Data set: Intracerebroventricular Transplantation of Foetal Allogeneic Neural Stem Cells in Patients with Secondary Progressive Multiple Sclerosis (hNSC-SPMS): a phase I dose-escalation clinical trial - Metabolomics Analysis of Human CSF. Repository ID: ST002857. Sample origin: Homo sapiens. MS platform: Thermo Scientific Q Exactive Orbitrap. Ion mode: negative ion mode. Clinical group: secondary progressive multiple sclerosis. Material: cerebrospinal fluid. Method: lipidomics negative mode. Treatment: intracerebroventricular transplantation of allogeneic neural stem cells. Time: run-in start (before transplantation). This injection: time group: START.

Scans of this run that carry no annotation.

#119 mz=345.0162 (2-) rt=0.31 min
dominant (above 50% of base peak): [59.0124 141.0158]
minor (below 15%): [92.9267 99.0051]

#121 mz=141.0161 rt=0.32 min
dominant (above 50% of base peak): [59.0124]

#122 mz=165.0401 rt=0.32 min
dominant (above 50% of base peak): [149.0085]
intermediate (15-50%): [165.0399]
minor (below 15%): [74.9893 75.0073 91.0207 92.9999]

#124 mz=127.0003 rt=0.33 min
dominant (above 50% of base peak): [59.0124]

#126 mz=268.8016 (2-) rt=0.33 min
dominant (above 50% of base peak): [92.9267 94.9237]
intermediate (15-50%): [89.0230]
minor (below 15%): [59.0123 104.9524 118.9685 150.8858 152.8830]

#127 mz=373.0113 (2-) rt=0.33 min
dominant (above 50% of base peak): [59.0124 127.0001 141.0159]
intermediate (15-50%): [92.9267]
minor (below 15%): [116.9714 150.8864 208.8449 208.9211 222.9375]

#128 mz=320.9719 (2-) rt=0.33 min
dominant (above 50% of base peak): [116.9712]
intermediate (15-50%): [59.0125]
minor (below 15%): [74.9604 89.0231 92.9269 96.9209 141.0159]

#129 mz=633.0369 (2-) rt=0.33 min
dominant (above 50% of base peak): [141.0158]
intermediate (15-50%): [59.0124 222.9364 304.9403]
minor (below 15%): [92.9266 116.9713 223.0201]

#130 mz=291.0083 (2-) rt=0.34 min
dominant (above 50% of base peak): [59.0124 92.9266 127.0000]
intermediate (15-50%): [141.0157]
minor (below 15%): [102.9553 150.8856]

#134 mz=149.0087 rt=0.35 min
dominant (above 50% of base peak): [149.0086]
intermediate (15-50%): [89.0230]
minor (below 15%): [59.0124 59.9735 65.0132 65.9970 71.0123 74.9894 91.0285 92.9999]

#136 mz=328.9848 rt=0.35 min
dominant (above 50% of base peak): [59.0124 141.0158]
intermediate (15-50%): [246.9809]
minor (below 15%): [94.9243 96.9210 152.8815]

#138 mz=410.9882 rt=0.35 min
dominant (above 50% of base peak): [141.0159 246.9810]
intermediate (15-50%): [59.0124]
minor (below 15%): [182.9883]

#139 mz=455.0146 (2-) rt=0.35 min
dominant (above 50% of base peak): [127.0000 141.0159]
intermediate (15-50%): [59.0124 92.9268]
minor (below 15%): [82.4779 98.6505 138.9154 194.2492 201.4168 208.9197 222.9371 290.9230 361.6426 372.7553]

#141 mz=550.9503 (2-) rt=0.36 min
dominant (above 50% of base peak): [141.0158]
intermediate (15-50%): [59.0124 222.9363]
minor (below 15%): [116.9710 223.0191 304.9402]

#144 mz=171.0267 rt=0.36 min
dominant (above 50% of base peak): [89.0230]

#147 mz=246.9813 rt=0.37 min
dominant (above 50% of base peak): [59.0124 141.0159]
minor (below 15%): [165.0393]

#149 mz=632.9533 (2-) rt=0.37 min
dominant (above 50% of base peak): [141.0158]
intermediate (15-50%): [59.0124 222.9367 304.9403]
minor (below 15%): [116.9713 223.0198 246.9812 305.0236]

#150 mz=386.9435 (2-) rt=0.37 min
dominant (above 50% of base peak): [59.0124 141.0159]
minor (below 15%): [116.9712 222.9365]

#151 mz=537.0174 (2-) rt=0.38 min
dominant (above 50% of base peak): [126.9998 141.0158]
intermediate (15-50%): [59.0124 222.9366]
minor (below 15%): [71.9741 92.9268 116.9708 135.2744 143.6402 208.9206 209.0039 394.2967 451.6059 456.3575]

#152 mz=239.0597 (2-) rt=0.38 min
dominant (above 50% of base peak): [223.0281]
minor (below 15%): [59.0124 91.0207 116.9712]

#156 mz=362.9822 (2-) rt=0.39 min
dominant (above 50% of base peak): [116.9712]
minor (below 15%): [59.0124 92.9266 141.0156 198.8927]

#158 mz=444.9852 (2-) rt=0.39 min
dominant (above 50% of base peak): [116.9712]
minor (below 15%): [59.0124 89.0415 92.9269 141.0160 198.8909]

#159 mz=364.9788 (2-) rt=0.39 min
dominant (above 50% of base peak): [118.9683]
intermediate (15-50%): [94.9239 200.8893]
minor (below 15%): [59.0124 92.9264 108.6591 110.5643 116.9710 130.8845 139.4559 141.0158 201.0254 281.1032 287.7379]

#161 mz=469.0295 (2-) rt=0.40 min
dominant (above 50% of base peak): [141.0159]
intermediate (15-50%): [59.0124 222.9363]
minor (below 15%): [116.9710 304.9398]

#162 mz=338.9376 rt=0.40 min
dominant (above 50% of base peak): [92.9266]
intermediate (15-50%): [116.9714]
minor (below 15%): [79.9118 198.8921 229.1544]

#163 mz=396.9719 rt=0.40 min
dominant (above 50% of base peak): [126.9999 141.0158 232.9660 246.9813]
intermediate (15-50%): [59.0124]
minor (below 15%): [92.9263]

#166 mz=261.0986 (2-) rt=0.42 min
dominant (above 50% of base peak): [150.9876 261.0980]
intermediate (15-50%): [96.9209 243.0885]
minor (below 15%): [65.2989 75.7737 80.5970 110.7745 134.9526 137.9605 224.5146 258.5607]

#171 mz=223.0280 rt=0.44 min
dominant (above 50% of base peak): [59.0124 223.0280]
intermediate (15-50%): [141.0158]
minor (below 15%): [74.9893 93.0000 149.0085]

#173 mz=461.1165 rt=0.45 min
dominant (above 50% of base peak): [89.0414 371.0662]
intermediate (15-50%): [281.0161 339.0021]
minor (below 15%): [264.9821 355.0378 445.0855]

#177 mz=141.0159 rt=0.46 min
dominant (above 50% of base peak): [59.0124]

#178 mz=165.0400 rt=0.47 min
dominant (above 50% of base peak): [149.0085]
intermediate (15-50%): [165.0399]
minor (below 15%): [74.9893 92.9999]

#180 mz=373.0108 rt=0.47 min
dominant (above 50% of base peak): [59.0123 127.0002 141.0157]
minor (below 15%): [341.3656]

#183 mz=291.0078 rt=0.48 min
dominant (above 50% of base peak): [59.0124 127.0000]
intermediate (15-50%): [141.0158]
minor (below 15%): [101.0165]

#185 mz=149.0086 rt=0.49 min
dominant (above 50% of base peak): [149.0086]
minor (below 15%): [54.0100 65.0130 65.9970 74.9894 91.0288 93.0000 100.9742 119.9975 131.0603]

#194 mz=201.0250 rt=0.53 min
dominant (above 50% of base peak): [59.0124]
minor (below 15%): [157.0351 158.8923 159.0138 159.8931 201.0253]

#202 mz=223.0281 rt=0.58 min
dominant (above 50% of base peak): [223.0280]
minor (below 15%): [59.0124 74.9893 92.9999 141.0158 149.0086 206.9967]

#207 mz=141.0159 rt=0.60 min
dominant (above 50% of base peak): [59.0124]

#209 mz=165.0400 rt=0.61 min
dominant (above 50% of base peak): [149.0085]
intermediate (15-50%): [165.0399]
minor (below 15%): [74.9893 92.9999]

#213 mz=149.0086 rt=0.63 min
dominant (above 50% of base peak): [149.0085]
minor (below 15%): [64.0177 65.0131 65.9972 74.9894 75.0191 84.0441 88.9056 93.0001 107.0607 108.0442]

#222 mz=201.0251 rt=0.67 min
dominant (above 50% of base peak): [59.0124]
minor (below 15%): [157.0346 158.8924 159.0141 159.8934 201.0250]

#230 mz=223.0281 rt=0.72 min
dominant (above 50% of base peak): [223.0280]
minor (below 15%): [59.0125 73.0170 74.9893 93.0000 102.0982 141.0156 144.9671 149.0086 206.9965]

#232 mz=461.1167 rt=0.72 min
dominant (above 50% of base peak): [89.0414 371.0665]
intermediate (15-50%): [281.0158]
minor (below 15%): [201.9404 264.9851 282.9957 293.0456 339.0038 445.0830]

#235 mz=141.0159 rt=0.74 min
dominant (above 50% of base peak): [59.0124]

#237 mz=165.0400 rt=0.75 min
dominant (above 50% of base peak): [149.0085]
intermediate (15-50%): [165.0400]
minor (below 15%): [74.9893 93.0000]

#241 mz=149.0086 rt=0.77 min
dominant (above 50% of base peak): [149.0086]
minor (below 15%): [65.0130 65.9970 67.0286 74.9891 91.0289 93.0000 115.1384 129.1451 131.0602]

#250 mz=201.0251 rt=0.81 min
dominant (above 50% of base peak): [59.0124]
minor (below 15%): [157.0350 158.8924 159.0140 159.8929 201.0245]

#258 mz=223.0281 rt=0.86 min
dominant (above 50% of base peak): [223.0281]
minor (below 15%): [59.0123 70.0657 74.9894 92.9999 149.0082 206.9964]

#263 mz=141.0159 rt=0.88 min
dominant (above 50% of base peak): [59.0124]

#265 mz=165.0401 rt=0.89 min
dominant (above 50% of base peak): [149.0085]
intermediate (15-50%): [165.0399]
minor (below 15%): [74.9893 91.0206 93.0000]

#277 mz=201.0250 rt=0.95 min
dominant (above 50% of base peak): [59.0124]
minor (below 15%): [157.0347 158.8924 159.0141 159.8931 201.0249]

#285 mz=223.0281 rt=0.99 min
dominant (above 50% of base peak): [223.0280]
minor (below 15%): [57.0842 59.0124 74.9892 92.9999 149.0087 206.9964]

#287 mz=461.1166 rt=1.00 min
dominant (above 50% of base peak): [89.0414 371.0662]
intermediate (15-50%): [281.0157]
minor (below 15%): [264.9849 282.9957 339.0035 355.0347 371.1113 441.9997 445.0852 461.1169]

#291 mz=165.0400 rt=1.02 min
dominant (above 50% of base peak): [149.0085]
minor (below 15%): [74.9892 91.0208 92.9999 165.0400]

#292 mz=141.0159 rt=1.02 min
dominant (above 50% of base peak): [59.0124]

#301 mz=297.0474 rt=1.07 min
dominant (above 50% of base peak): [149.0087 297.0476]
intermediate (15-50%): [131.0704 213.1374 264.9842 281.0158]
minor (below 15%): [72.0732 77.0059 128.0646]

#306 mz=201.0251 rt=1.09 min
dominant (above 50% of base peak): [59.0124]
minor (below 15%): [157.0347 158.8923 159.0137 159.8934 201.0247]

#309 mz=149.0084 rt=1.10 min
dominant (above 50% of base peak): [149.0086]
minor (below 15%): [52.0602 65.0132 65.9969 68.0083 74.9296 74.9894 85.0280 91.0288 93.0001 111.8494 131.0605]

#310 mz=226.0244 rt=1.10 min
dominant (above 50% of base peak): [226.0258]
minor (below 15%): [74.9895 144.9848 151.0039 153.0129]

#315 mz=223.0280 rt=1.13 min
dominant (above 50% of base peak): [223.0280]
minor (below 15%): [74.9893 92.9997 149.0083 206.9969]

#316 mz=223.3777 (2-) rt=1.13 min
dominant (above 50% of base peak): [74.9893 149.0087 206.9966]
intermediate (15-50%): [92.9999 241.0391]
minor (below 15%): [59.9659]

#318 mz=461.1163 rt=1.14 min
dominant (above 50% of base peak): [89.0414 371.0662]
intermediate (15-50%): [281.0158]
minor (below 15%): [110.0867 282.9936 339.0043 355.0339 445.0850 461.1126]

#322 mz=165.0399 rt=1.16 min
dominant (above 50% of base peak): [149.0085]
intermediate (15-50%): [165.0399]
minor (below 15%): [74.9894 93.0002]

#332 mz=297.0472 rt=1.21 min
dominant (above 50% of base peak): [149.0086 297.0468]
intermediate (15-50%): [264.9851 281.0161]
minor (below 15%): [60.0262 82.9948 134.0845 135.9254 146.8350]

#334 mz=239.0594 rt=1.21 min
dominant (above 50% of base peak): [223.0280]
minor (below 15%): [91.0207]

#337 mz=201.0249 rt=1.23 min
dominant (above 50% of base peak): [59.0124]
intermediate (15-50%): [201.0248]
minor (below 15%): [157.0347 159.0139]

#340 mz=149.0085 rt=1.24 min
dominant (above 50% of base peak): [149.0085]
intermediate (15-50%): [65.0130]
minor (below 15%): [65.9970 93.0001 122.0593 131.0599 135.9813]

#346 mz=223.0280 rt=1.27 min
dominant (above 50% of base peak): [223.0280]
minor (below 15%): [74.9893 93.0000 149.0086 206.9967]

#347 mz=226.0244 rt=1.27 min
dominant (above 50% of base peak): [226.0260]
minor (below 15%): [51.8812 64.1403 67.4090 69.1785 73.2060 102.3234 106.3141 108.7802 126.4877 131.8382 142.4346 151.3567 171.6991]

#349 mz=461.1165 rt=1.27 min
dominant (above 50% of base peak): [89.0414 371.0663]
intermediate (15-50%): [281.0159 339.0032]
minor (below 15%): [264.9862 282.9949 355.0347 445.0862]

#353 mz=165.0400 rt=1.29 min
dominant (above 50% of base peak): [149.0085]
minor (below 15%): [74.9893 92.9998 165.0399]

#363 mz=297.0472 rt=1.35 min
dominant (above 50% of base peak): [149.0086 297.0475]
intermediate (15-50%): [264.9851 281.0162]
minor (below 15%): [191.2201 228.9998 282.9952]

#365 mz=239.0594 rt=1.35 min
dominant (above 50% of base peak): [223.0280]
minor (below 15%): [91.0207]

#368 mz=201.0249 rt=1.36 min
dominant (above 50% of base peak): [59.0124]
minor (below 15%): [157.0350 159.0140 201.0251]

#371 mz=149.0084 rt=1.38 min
dominant (above 50% of base peak): [149.0084]
minor (below 15%): [59.0753 65.0131 65.9970 74.9896 93.0001 131.0611]

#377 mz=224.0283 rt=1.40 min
dominant (above 50% of base peak): [224.0284]
minor (below 15%): [74.9892 75.9888 93.0001 149.0084 150.0078 207.9972]

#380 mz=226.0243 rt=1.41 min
dominant (above 50% of base peak): [226.0262]
minor (below 15%): [74.9890 93.0001 152.0252 178.8131 209.9753 209.9971 220.0266]

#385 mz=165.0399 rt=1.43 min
dominant (above 50% of base peak): [149.0085]
minor (below 15%): [74.9894 93.0000 165.0401]

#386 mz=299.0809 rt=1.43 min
dominant (above 50% of base peak): [59.0124]
intermediate (15-50%): [282.9944]
minor (below 15%): [149.0086 167.0193 239.0593]

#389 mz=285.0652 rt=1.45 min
dominant (above 50% of base peak): [225.0251]
minor (below 15%): [224.0276]

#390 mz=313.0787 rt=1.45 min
dominant (above 50% of base peak): [91.0207]
intermediate (15-50%): [93.0000 223.0281]
minor (below 15%): [74.9895 174.1928 204.1314 236.2255 276.9740 297.0477]

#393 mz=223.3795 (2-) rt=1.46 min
dominant (above 50% of base peak): [74.9893 149.0085]
intermediate (15-50%): [92.9998 206.9963 241.0392]

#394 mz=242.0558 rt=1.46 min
dominant (above 50% of base peak): [226.0258]
intermediate (15-50%): [224.0284]
minor (below 15%): [91.0207 225.0250]

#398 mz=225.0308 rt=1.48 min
dominant (above 50% of base peak): [74.9893 151.0052 208.9935]
intermediate (15-50%): [76.9861 92.9999 94.9963 149.0084 208.9753]

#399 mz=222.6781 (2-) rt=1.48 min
dominant (above 50% of base peak): [74.9893 149.0086 206.9969]
intermediate (15-50%): [93.0000 241.0383]

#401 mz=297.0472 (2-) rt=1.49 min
dominant (above 50% of base peak): [149.0085 297.0474 299.0276]
intermediate (15-50%): [264.9842 281.0161 315.0594]
minor (below 15%): [50.8730 74.9390 84.4103 98.0826 140.7456 181.8264 182.2477 220.1299]

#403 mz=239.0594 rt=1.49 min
dominant (above 50% of base peak): [223.0280]
minor (below 15%): [91.0207 149.0085]

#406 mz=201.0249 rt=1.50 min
dominant (above 50% of base peak): [59.0124]
minor (below 15%): [157.0351 159.0141 201.0250]

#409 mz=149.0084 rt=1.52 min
dominant (above 50% of base peak): [149.0085]
minor (below 15%): [65.0130 65.9973 74.9895 93.0000 131.0607]

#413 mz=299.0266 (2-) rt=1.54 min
dominant (above 50% of base peak): [59.0124 282.9951]
intermediate (15-50%): [149.0084 301.0044]
minor (below 15%): [104.4882 151.6198 161.7546 167.0189 223.0279 239.0597 266.9639 283.0237 299.0230 320.4252]

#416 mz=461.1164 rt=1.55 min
dominant (above 50% of base peak): [89.0414 371.0661]
intermediate (15-50%): [281.0159]
minor (below 15%): [282.9966 339.0031 355.0358 445.0839]

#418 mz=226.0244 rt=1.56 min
dominant (above 50% of base peak): [226.0257]
minor (below 15%): [134.0120 209.9754]
